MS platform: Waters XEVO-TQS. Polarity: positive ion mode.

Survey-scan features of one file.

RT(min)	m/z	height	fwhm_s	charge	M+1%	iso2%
2.84	125.676	3.5e6	31	-	-	-
2.84	176.971	2.5e6	37	-	-	-
2.84	292.872	2.3e6	39	-	-	-
2.84	157.952	1.8e6	12	-	-	-
2.84	199.063	1.5e6	12	-	-	-
2.87	131.184	1.9e7	10	-	-	-
2.87	131.120	1.8e7	10	-	-	-
2.87	130.992	1.4e7	16	-	-	-
2.87	130.928	1.3e7	10	-	-	-
2.87	111.972	7.3e6	18	-	-	-
2.87	112.100	6.5e6	16	-	-	-
2.87	112.228	5.5e6	16	-	-	-
2.87	121.898	3.8e6	29	-	-	-
2.87	86.804	3.7e6	16	-	-	-
2.87	177.099	3.6e6	14	-	-	-
2.87	113.701	3.4e6	159	-	-	-
2.87	223.653	3.2e6	27	-	-	-
2.87	97.947	3.0e6	29	-	-	-
2.87	238.829	2.9e6	29	-	-	-
2.87	195.093	2.8e6	43	-	-	-
2.87	122.026	2.7e6	16	-	-	-
2.87	121.834	2.5e6	16	-	-	-
2.87	293.064	2.5e6	49	-	-	-
2.87	117.607	2.4e6	16	-	-	-
2.87	113.637	2.1e6	10	-	-	-
2.87	221.347	2.1e6	18	-	-	-
2.87	150.972	1.9e6	16	-	-	-
2.91	112.164	8.8e6	16	-	-	-
2.91	110.819	8.3e6	31	-	-	-
2.91	112.292	6.6e6	20	-	-	-
2.91	111.716	6.0e6	51	-	-	-
2.91	111.460	4.0e6	35	-	-	-
2.91	239.021	3.5e6	39	-	-	-
2.91	111.524	2.7e6	12	-	-	-
2.91	176.843	2.7e6	39	-	-	-
2.91	238.957	2.6e6	24	-	-	-
2.91	371.243	2.0e6	12	-	-	-
2.91	236.331	1.7e6	18	-	-	-
2.94	176.907	2.5e6	43	-	-	-
2.94	295.689	2.4e6	24	-	-	-
2.94	163.587	2.0e6	10	-	-	-
2.94	278.465	1.8e6	14	-	-	-
2.97	111.075	8.7e6	12	-	-	-
2.97	111.331	8.4e6	37	-	-	-
2.97	111.267	8.3e6	37	-	-	-
2.97	111.396	6.1e6	37	-	-	-
2.97	111.588	3.9e6	43	-	-	-
2.97	178.828	2.9e6	12	-	-	-
2.97	236.267	2.5e6	16	-	-	-
2.97	295.625	1.9e6	10	-	-	-
3.01	111.203	9.6e6	39	-	-	-
3.01	164.035	2.3e6	14	-	-	-
3.01	239.213	2.0e6	10	-	-	-
3.01	100.573	2.0e6	14	-	-	-
3.04	221.924	4.7e6	308	-	-	-
3.04	199.191	2.7e6	24	-	-	-
3.04	193.620	2.7e6	18	-	-	-
3.04	118.376	2.4e6	33	-	-	-
3.08	69.192	5.5e6	24	-	-	-
3.08	69.320	2.7e6	75	-	-	-
3.08	165.829	2.0e6	18	-	-	-
3.11	148.923	4.1e6	41	-	-	-
3.11	148.666	2.9e6	37	-	-	-
3.11	134.194	2.4e6	49	-	-	-
3.11	179.212	2.4e6	12	-	-	-
3.11	198.999	2.3e6	24	-	-	-
3.11	129.263	2.2e6	22	-	-	-
3.14	150.908	3.5e6	27	-	-	-
3.14	148.859	3.5e6	98	-	-	-
3.14	171.464	2.9e6	27	-	-	-
3.14	112.740	2.9e6	35	-	-	-
3.14	177.163	2.9e6	100	-	-	-
3.14	148.602	2.6e6	20	-	-	-
3.14	146.361	2.5e6	24	-	-	-
3.14	149.307	2.4e6	33	-	-	-
3.14	55.935	1.9e6	12	-	-	-
3.14	56.191	1.7e6	27	-	-	-
3.18	113.125	4.2e6	18	-	-	-
3.18	149.115	3.8e6	61	-	-	-
3.18	223.140	3.6e6	128	-	-	-
3.18	223.012	3.2e6	43	-	-	-
3.18	149.243	3.2e6	41	-	-	-
3.18	233.898	3.0e6	18	-	-	-
3.18	150.395	3.0e6	45	-	-	-
3.18	148.730	2.8e6	57	-	-	-
3.18	194.517	2.6e6	18	-	-	-
3.18	194.453	2.5e6	33	-	-	-
3.18	178.956	2.4e6	27	-	-	-
3.18	150.652	2.0e6	20	-	-	-
3.21	87.060	6.2e6	12	-	-	-
3.21	86.932	5.8e6	22	-	-	-
3.21	150.139	4.8e6	24	-	-	-
3.21	85.010	3.8e6	31	-	-	-
3.21	85.139	3.8e6	33	-	-	-
3.21	84.882	3.8e6	55	-	-	-
3.21	84.818	3.5e6	27	-	-	-
3.21	85.203	3.4e6	24	-	-	-
3.21	84.754	3.2e6	35	-	-	-
3.21	178.892	2.5e6	65	-	-	-
3.21	221.283	2.4e6	24	-	-	-
3.21	233.706	2.4e6	14	-	-	-
3.21	233.770	2.1e6	22	-	-	-
3.21	145.913	1.9e6	14	-	-	-
3.25	131.056	3.0e7	12	-	-	-
3.25	131.184	2.7e7	12	-	-	-
3.25	130.992	2.6e7	12	-	-	-
3.25	131.120	2.5e7	12	-	-	-
3.25	130.928	2.3e7	12	-	-	-
3.25	130.864	2.2e7	12	-	-	-
3.25	130.800	2.1e7	14	-	-	-
3.25	131.248	2.0e7	12	-	-	-
3.25	130.672	1.7e7	12	-	-	-
3.25	131.312	1.7e7	12	-	-	-
3.25	98.011	3.8e6	24	-	-	-
3.25	223.781	3.8e6	47	-	-	-
3.25	68.551	3.1e6	157	-	-	-
3.25	87.572	2.9e6	128	-	-	-
3.25	176.779	2.2e6	22	-	-	-
3.25	82.769	2.2e6	10	-	-	-
3.25	178.572	2.2e6	29	-	-	-
3.25	233.834	2.2e6	49	-	-	-
3.28	149.883	5.9e6	31	-	-	-
3.28	84.690	4.0e6	14	-	-	-
3.28	296.201	3.0e6	10	-	-	-
3.28	85.267	2.9e6	16	-	-	-
3.28	296.073	2.9e6	27	-	-	-
3.28	142.967	2.3e6	18	-	-	-
3.31	149.755	4.1e6	31	-	-	-
3.31	139.061	3.5e6	27	-	-	-
3.31	221.155	3.4e6	96	-	-	-
3.31	100.829	3.0e6	53	-	-	-
3.31	138.933	2.3e6	22	-	-	-
3.31	138.804	2.3e6	16	-	-	-
3.31	138.612	2.1e6	16	-	-	-
3.31	293.256	2.0e6	33	-	-	-
3.31	239.021	1.9e6	22	-	-	-
3.35	101.021	3.9e6	49	-	-	-
3.35	145.977	3.1e6	57	-	-	-
3.35	102.110	2.8e6	18	-	-	-
3.38	110.755	4.4e6	10	-	-	-
3.38	181.774	2.8e6	41	-	-	-
3.38	68.487	2.5e6	37	-	-	-
3.38	293.128	2.5e6	20	-	-	-
3.38	296.009	2.3e6	33	-	-	-
3.38	194.709	2.2e6	43	-	-	-
3.38	85.907	2.1e6	20	-	-	-
3.42	100.957	3.2e6	86	-	-	-
3.42	118.248	3.2e6	133	-	-	-
3.42	170.631	3.0e6	37	-	-	-
3.42	222.500	2.6e6	41	-	-	-
3.42	145.721	2.2e6	10	-	-	-
3.42	55.999	2.1e6	22	-	-	-
3.42	138.676	1.9e6	27	-	-	-
3.45	111.075	8.1e6	22	-	-	-
3.45	112.036	5.5e6	10	-	-	-
3.45	113.253	5.3e6	31	-	-	-
3.45	151.036	3.1e6	16	-	-	-
3.45	153.213	2.9e6	12	-	-	-
3.45	217.249	2.5e6	20	-	-	-
3.45	223.012	2.5e6	14	-	-	-
3.45	138.997	2.4e6	33	-	-	-
3.45	129.327	2.4e6	18	-	-	-
3.45	234.795	1.9e6	20	-	-	-
3.48	55.935	2.5e6	14	-	-	-
3.48	199.191	2.4e6	20	-	-	-
3.48	199.448	2.3e6	10	-	-	-
3.48	55.743	1.5e6	14	-	-	-
3.52	87.252	8.3e6	6	-	-	-
3.52	86.804	7.6e6	14	-	-	-
3.52	239.341	2.7e6	14	-	-	-
3.52	238.957	2.3e6	12	-	-	-
3.52	56.255	1.9e6	16	-	-	-
3.52	234.218	1.7e6	14	-	-	-
3.55	86.740	7.8e6	12	-	-	-
3.55	86.676	5.7e6	49	-	-	-
3.55	86.612	4.9e6	24	-	-	-
3.55	127.790	4.4e6	22	-	-	-
3.55	148.794	4.3e6	59	-	-	-
3.55	125.933	4.1e6	14	-	-	-
3.55	220.835	3.5e6	41	-	-	-
3.55	151.228	3.5e6	27	-	-	-
3.55	128.494	3.2e6	29	-	-	-
3.55	154.302	2.8e6	20	-	-	-
3.55	127.854	2.8e6	24	-	-	-
3.55	293.192	2.7e6	98	-	-	-
3.55	145.657	2.4e6	33	-	-	-
3.55	100.637	2.0e6	20	-	-	-
3.55	238.893	2.0e6	49	-	-	-
3.55	153.661	1.8e6	22	-	-	-
3.59	88.341	2.8e6	53	-	-	-
3.59	179.084	2.8e6	43	-	-	-
3.62	101.213	3.2e6	128	-	-	-
3.62	153.982	2.5e6	16	-	-	-
3.62	178.764	2.4e6	22	-	-	-
3.62	130.095	2.4e6	12	-	-	-
3.62	97.050	1.7e6	14	-	-	-
3.65	133.745	3.0e6	112	-	-	-
3.65	127.662	2.9e6	20	-	-	-
3.65	129.263	2.5e6	27	-	-	-
3.65	130.287	2.4e6	16	-	-	-
3.65	97.947	2.2e6	16	-	-	-
3.65	126.061	2.1e6	22	-	-	-
3.65	181.646	1.9e6	20	-	-	-
3.65	233.962	1.7e6	16	-	-	-
3.65	146.105	1.6e6	8	-	-	-
3.69	170.631	2.7e6	16	-	-	-
3.69	453.004	2.6e6	16	-	-	-
3.69	177.099	2.4e6	73	-	-	-
3.69	176.715	2.4e6	57	-	-	-
3.69	223.076	2.3e6	55	-	-	-
3.69	220.771	2.2e6	31	-	-	-
3.69	236.267	2.1e6	22	-	-	-
3.72	128.174	3.1e6	24	-	-	-
3.72	117.864	3.0e6	80	-	-	-
3.72	134.322	3.0e6	69	-	-	-
3.72	122.154	2.8e6	55	-	-	-
3.72	236.331	2.6e6	41	-	-	-
3.72	83.153	2.5e6	22	-	-	-
3.72	82.833	2.1e6	16	-	-	-
3.72	218.978	1.6e6	18	-	-	-
3.76	128.366	4.4e6	24	-	-	-
3.76	171.080	4.3e6	106	-	-	-
3.76	235.627	2.7e6	47	-	-	-
3.76	216.865	2.6e6	39	-	-	-
3.76	222.820	2.4e6	33	-	-	-
3.76	69.320	2.3e6	35	-	-	-
3.76	222.948	2.3e6	39	-	-	-
3.76	114.341	2.1e6	10	-	-	-
3.76	143.031	2.0e6	14	-	-	-
3.79	111.075	1.0e7	20	-	-	-
3.79	110.755	9.2e6	37	-	-	-
3.79	111.331	8.1e6	24	-	-	-
3.79	110.819	8.1e6	22	-	-	-
3.79	110.691	7.2e6	39	-	-	-
3.79	110.627	7.2e6	16	-	-	-
3.79	111.908	6.7e6	16	-	-	-
3.79	111.844	6.2e6	22	-	-	-
3.79	110.563	5.5e6	12	-	-	-
3.79	111.396	5.3e6	18	-	-	-
3.79	111.780	5.0e6	22	-	-	-
3.79	84.946	3.9e6	24	-	-	-
3.79	85.203	3.9e6	24	-	-	-
3.79	85.267	3.6e6	10	-	-	-
3.79	138.869	3.6e6	55	-	-	-
3.79	113.637	2.8e6	45	-	-	-
3.79	96.858	2.7e6	43	-	-	-
3.79	222.628	2.5e6	31	-	-	-
3.79	295.689	2.0e6	22	-	-	-
3.79	227.559	2.0e6	41	-	-	-
3.79	198.935	1.8e6	22	-	-	-
3.79	96.666	1.6e6	16	-	-	-
3.82	130.928	2.2e7	16	-	-	-
3.82	130.864	1.8e7	27	-	-	-
3.82	111.716	6.3e6	20	-	-	-
3.82	224.229	4.2e6	112	-	-	-
3.82	293.128	3.3e6	80	-	-	-
3.82	111.524	3.3e6	18	-	-	-
3.82	223.653	2.7e6	45	-	-	-
3.82	176.843	2.7e6	16	-	-	-
3.82	223.012	2.6e6	12	-	-	-
3.82	194.837	2.3e6	16	-	-	-
3.82	117.671	2.1e6	63	-	-	-
3.82	176.651	2.0e6	20	-	-	-
3.82	83.089	1.8e6	16	-	-	-
3.82	193.620	1.7e6	22	-	-	-
3.86	131.120	2.2e7	16	-	-	-
3.86	131.184	2.0e7	16	-	-	-
3.86	131.056	1.9e7	12	-	-	-
3.86	131.248	1.6e7	10	-	-	-
3.86	130.992	1.6e7	29	-	-	-
3.86	130.736	1.5e7	29	-	-	-
3.86	130.672	1.5e7	37	-	-	-
3.86	130.800	1.5e7	20	-	-	-
3.86	131.376	1.2e7	18	-	-	-
3.86	130.608	9.7e6	37	-	-	-
3.86	128.110	4.4e6	29	-	-	-
3.86	127.982	3.9e6	29	-	-	-
3.86	124.139	3.3e6	18	-	-	-
3.86	177.035	3.1e6	114	-	-	-
3.86	292.808	2.9e6	57	-	-	-
3.86	97.691	2.4e6	16	-	-	-
3.86	296.073	2.4e6	53	-	-	-
3.86	101.405	2.4e6	29	-	-	-
3.86	98.267	2.3e6	14	-	-	-
3.86	148.602	2.3e6	20	-	-	-
3.86	220.899	2.3e6	24	-	-	-
3.86	233.898	2.1e6	18	-	-	-
3.86	139.189	1.7e6	14	-	-	-
3.89	220.963	3.2e6	33	-	-	-
3.89	128.558	3.0e6	143	-	-	-
3.89	199.255	2.7e6	14	-	-	-
3.89	160.577	2.7e6	55	-	-	-
3.89	295.753	2.7e6	41	-	-	-
3.89	98.139	2.1e6	10	-	-	-
3.89	251.955	1.8e6	20	-	-	-
3.89	196.310	1.5e6	22	-	-	-
3.93	86.932	8.3e6	35	-	-	-
3.93	111.588	5.2e6	22	-	-	-
3.93	130.479	5.2e6	45	-	-	-
3.93	111.460	4.5e6	18	-	-	-
3.93	111.652	4.4e6	20	-	-	-
3.93	84.818	3.7e6	45	-	-	-
3.93	176.971	3.3e6	37	-	-	-
3.93	217.121	2.8e6	22	-	-	-
3.93	235.371	2.7e6	10	-	-	-
3.93	134.194	2.4e6	16	-	-	-
3.93	138.676	2.3e6	16	-	-	-
3.93	138.933	2.2e6	20	-	-	-
3.93	179.148	2.2e6	14	-	-	-
3.93	195.349	2.2e6	31	-	-	-
3.93	223.333	2.1e6	20	-	-	-
3.93	292.680	2.1e6	14	-	-	-
3.93	217.185	2.0e6	16	-	-	-
3.96	111.203	1.1e7	24	-	-	-
3.96	111.011	9.5e6	12	-	-	-
3.96	110.883	9.0e6	27	-	-	-
3.96	110.947	8.9e6	22	-	-	-
3.96	134.130	2.8e6	43	-	-	-
3.96	221.347	2.7e6	14	-	-	-
3.96	55.871	1.9e6	14	-	-	-
3.99	130.543	1.1e7	39	-	-	-
3.99	130.095	2.2e6	16	-	-	-
3.99	69.896	2.1e6	18	-	-	-
3.99	145.785	2.0e6	14	-	-	-
4.03	126.125	6.0e6	14	-	-	-
4.03	125.740	5.6e6	16	-	-	-
4.03	126.061	5.4e6	16	-	-	-
4.03	125.997	4.9e6	20	-	-	-
4.03	126.189	4.9e6	10	-	-	-
4.03	125.933	4.7e6	14	-	-	-
4.03	179.020	3.3e6	102	-	-	-
4.03	117.800	3.3e6	128	-	-	-
4.03	100.637	3.2e6	45	-	-	-
4.03	101.341	3.1e6	71	-	-	-
4.03	100.893	3.0e6	73	-	-	-
4.03	133.681	2.8e6	63	-	-	-
4.03	68.487	2.1e6	22	-	-	-
4.06	131.312	1.7e7	33	-	-	-
4.06	128.430	5.8e6	12	-	-	-
4.06	125.869	4.9e6	10	-	-	-
4.06	85.075	4.0e6	43	-	-	-
4.06	128.494	3.8e6	16	-	-	-
4.06	131.504	3.7e6	8	-	-	-
4.06	101.277	3.2e6	98	-	-	-
4.06	101.149	3.1e6	84	-	-	-
4.06	98.075	3.0e6	18	-	-	-
4.06	238.765	2.3e6	29	-	-	-
4.06	101.661	2.0e6	16	-	-	-
4.06	239.277	1.7e6	18	-	-	-
4.10	149.755	3.7e6	104	-	-	-
4.10	85.010	3.0e6	14	-	-	-
4.10	292.744	2.6e6	65	-	-	-
4.10	55.999	2.1e6	18	-	-	-
4.10	126.445	2.1e6	8	-	-	-
4.10	163.075	2.0e6	22	-	-	-
4.13	151.036	3.3e6	18	-	-	-
4.13	150.972	3.3e6	18	-	-	-
4.13	152.573	3.3e6	16	-	-	-
4.13	151.228	3.1e6	14	-	-	-
4.13	150.908	3.1e6	12	-	-	-
4.13	177.227	2.6e6	35	-	-	-
4.13	150.395	2.5e6	39	-	-	-
4.13	283.011	1.9e6	16	-	-	-
4.13	199.063	1.9e6	24	-	-	-
4.13	238.701	1.8e6	18	-	-	-
4.16	181.838	1.1e7	12	-	-	-
4.16	181.966	1.1e7	12	-	-	-
4.16	181.902	8.9e6	16	-	-	-
4.16	182.478	8.7e6	14	-	-	-
4.16	182.414	7.0e6	14	-	-	-
4.16	113.829	3.8e6	71	-	-	-
4.16	155.006	3.5e6	16	-	-	-
4.16	182.990	2.9e6	16	-	-	-
4.16	84.882	2.7e6	14	-	-	-
4.16	296.265	2.6e6	37	-	-	-
4.16	183.054	2.6e6	10	-	-	-
4.16	181.582	2.5e6	29	-	-	-
4.16	154.686	2.5e6	12	-	-	-
4.16	179.276	2.2e6	37	-	-	-
4.16	176.779	2.1e6	22	-	-	-
4.20	182.158	1.3e7	12	-	-	-
4.20	182.286	1.1e7	14	-	-	-
4.20	182.030	1.0e7	14	-	-	-
4.20	182.094	1.0e7	14	-	-	-
4.20	182.222	1.0e7	14	-	-	-
4.20	182.350	9.8e6	14	-	-	-
4.20	181.774	7.5e6	16	-	-	-
4.20	181.646	6.2e6	18	-	-	-
4.20	182.542	5.4e6	10	-	-	-
4.20	152.829	4.9e6	16	-	-	-
4.20	182.606	4.2e6	18	-	-	-
4.20	182.670	3.2e6	10	-	-	-
4.20	118.376	2.9e6	22	-	-	-
4.20	221.219	2.7e6	24	-	-	-
4.20	114.341	2.4e6	35	-	-	-
4.20	295.689	2.2e6	33	-	-	-
4.20	238.829	2.2e6	20	-	-	-
4.20	182.926	2.2e6	8	-	-	-
4.20	88.341	2.2e6	22	-	-	-
4.20	194.837	1.8e6	10	-	-	-
